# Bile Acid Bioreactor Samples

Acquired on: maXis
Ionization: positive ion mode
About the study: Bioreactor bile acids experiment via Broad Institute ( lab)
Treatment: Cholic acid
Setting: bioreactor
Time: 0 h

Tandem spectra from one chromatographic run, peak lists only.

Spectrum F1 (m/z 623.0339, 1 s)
**High, above 40% of base peak** 623.0317 540.0060
**Mid, 10-40%** 477.9891 558.0164 475.9931 393.9698 455.9871 415.9726
**Low, below 10%** 541.0082 413.9782

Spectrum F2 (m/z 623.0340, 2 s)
**High, above 40% of base peak** 540.0071 623.0332
**Mid, 10-40%** 477.9894 558.0157 455.9863 475.9930 393.9714 413.9777 541.0094 415.9716

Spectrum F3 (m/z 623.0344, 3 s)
**High, above 40% of base peak** 623.0333 540.0065
**Mid, 10-40%** 477.9898 558.0176 475.9933 393.9714 455.9877 415.9721 413.9754 541.0090

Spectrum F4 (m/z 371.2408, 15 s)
**High, above 40% of base peak** 195.1131 254.1609 118.0865 194.1281
**Mid, 10-40%** 167.1172 255.1656 140.0681
**Low, below 10%** 191.0789 237.1309 196.1164

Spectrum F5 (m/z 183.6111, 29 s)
**High, above 40% of base peak** 110.0707
**Mid, 10-40%** 93.0443 83.0615
**Low, below 10%** 91.0587

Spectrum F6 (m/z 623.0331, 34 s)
**High, above 40% of base peak** 623.0296 540.0045
**Mid, 10-40%** 477.9866 558.0151 475.9922 393.9689 455.9874 541.0090 415.9699
**Low, below 10%** 331.9527

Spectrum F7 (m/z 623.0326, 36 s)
**High, above 40% of base peak** 623.0306 540.0060
**Mid, 10-40%** 477.9883 558.0161 393.9706 475.9930 455.9846 413.9748 541.0087
**Low, below 10%** 415.9758

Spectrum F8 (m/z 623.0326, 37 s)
**High, above 40% of base peak** 623.0326 540.0068
**Mid, 10-40%** 477.9897 558.0175 393.9703 475.9959 455.9867 413.9754
**Low, below 10%** 415.9707 541.0109

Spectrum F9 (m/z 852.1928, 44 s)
**High, above 40% of base peak** 229.1540
**Mid, 10-40%** 231.1701 230.1569 233.1507 622.0267
**Low, below 10%** 86.0947 232.1718 132.1014 623.0406

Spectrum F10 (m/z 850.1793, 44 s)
**High, above 40% of base peak** 229.1559
**Mid, 10-40%** 231.1713 230.1576
**Low, below 10%** 622.0363 232.1764 86.0978 233.1470

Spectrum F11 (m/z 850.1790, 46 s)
**High, above 40% of base peak** 229.1552
**Mid, 10-40%** 231.1688 230.1593
**Low, below 10%** 622.0275 183.1480 232.1724

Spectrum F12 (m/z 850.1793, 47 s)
**High, above 40% of base peak** 229.1539
**Mid, 10-40%** 231.1694 230.1569
**Low, below 10%** 622.0292 86.0968 183.1462 232.1737

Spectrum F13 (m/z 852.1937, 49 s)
**High, above 40% of base peak** 231.1699 229.1551
**Mid, 10-40%** 622.0291 86.0962 232.1725
**Low, below 10%** 230.1591 623.0571

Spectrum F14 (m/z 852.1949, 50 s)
**High, above 40% of base peak** 231.1700 229.1530
**Mid, 10-40%** 622.0309 232.1734 86.0971
**Low, below 10%** 230.1593 623.0323 87.1018

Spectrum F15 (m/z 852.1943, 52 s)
**High, above 40% of base peak** 231.1699
**Mid, 10-40%** 229.1554 622.0319 86.0963
**Low, below 10%** 230.1577 232.1734 185.1621

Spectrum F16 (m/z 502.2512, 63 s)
**High, above 40% of base peak** 187.1073
**Mid, 10-40%** 244.1265 147.0780 192.0309
**Low, below 10%** 217.0848 188.1143 203.1031 103.0568 226.1597 195.0796

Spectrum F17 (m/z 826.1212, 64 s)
**High, above 40% of base peak** 622.0312 188.0706
**Mid, 10-40%** 205.0967 623.0392
**Low, below 10%** 189.0715 206.0977 203.0524 624.0402

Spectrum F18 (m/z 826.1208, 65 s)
**High, above 40% of base peak** 622.0280
**Mid, 10-40%** 188.0705 205.0971 623.0265
**Low, below 10%** 189.0730 206.0988 624.0367

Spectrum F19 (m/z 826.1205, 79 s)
**High, above 40% of base peak** 622.0287 188.0703
**Mid, 10-40%** 205.0970 623.0316
**Low, below 10%** 189.0737 206.0998 146.0600 624.0359

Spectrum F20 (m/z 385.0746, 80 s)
**High, above 40% of base peak** 192.0311
**Mid, 10-40%** 120.0101 146.0608 120.9937 193.0341 188.0639 194.0461
**Low, below 10%** 148.0422 203.1059 314.0804

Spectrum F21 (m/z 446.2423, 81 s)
**High, above 40% of base peak** 188.0712 147.0754
**Mid, 10-40%** 244.1301 146.0568 225.1229 197.1271 189.0749 245.1322
**Low, below 10%** 173.1281 232.1159

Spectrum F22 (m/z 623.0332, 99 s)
**High, above 40% of base peak** 623.0318 540.0069
**Mid, 10-40%** 477.9897 558.0176 455.9878 475.9953 393.9711 413.9760 415.9728 541.0093

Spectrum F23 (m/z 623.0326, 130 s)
**High, above 40% of base peak** 623.0325 540.0069
**Mid, 10-40%** 477.9895 558.0178 475.9952 393.9687 455.9859 415.9708 541.0099 413.9774

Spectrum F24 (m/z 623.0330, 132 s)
**High, above 40% of base peak** 540.0069 623.0315
**Mid, 10-40%** 477.9896 558.0165 475.9914 393.9710 455.9866 413.9760 415.9711
**Low, below 10%** 541.0127

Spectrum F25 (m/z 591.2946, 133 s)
**High, above 40% of base peak** 332.1463
**Mid, 10-40%** 591.2939 333.1515 223.1527 235.0929 148.0630 314.1396 251.1531 110.0723
**Low, below 10%** 379.2055

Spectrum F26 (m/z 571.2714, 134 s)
**High, above 40% of base peak** 187.1082
**Mid, 10-40%** 268.0960 227.1065 213.1277 199.1110 195.1159
**Low, below 10%** 258.1034 188.1114 110.0707 120.0783

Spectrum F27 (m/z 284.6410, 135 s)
**High, above 40% of base peak** 110.0708
**Mid, 10-40%** 143.1181 126.0566 227.1161 98.0583 111.0756 137.0707 251.1505 93.0496
**Low, below 10%** 170.0764

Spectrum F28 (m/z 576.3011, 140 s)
**High, above 40% of base peak** 314.1703
**Mid, 10-40%** 217.1291 217.1190 245.1275 266.1265 244.1304 331.1618 213.1206 315.1727 428.2115

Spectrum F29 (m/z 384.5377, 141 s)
**High, above 40% of base peak** 110.0708 266.1242 183.1487 286.1758 155.0919 363.1807 217.1179
**Mid, 10-40%** 235.1179 211.1437 249.0968

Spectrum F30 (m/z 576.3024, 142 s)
**High, above 40% of base peak** 314.1711
**Mid, 10-40%** 217.1186 266.1249 315.1748 363.1797
**Low, below 10%** 245.1300 235.1189 576.2999 573.3123 155.0932
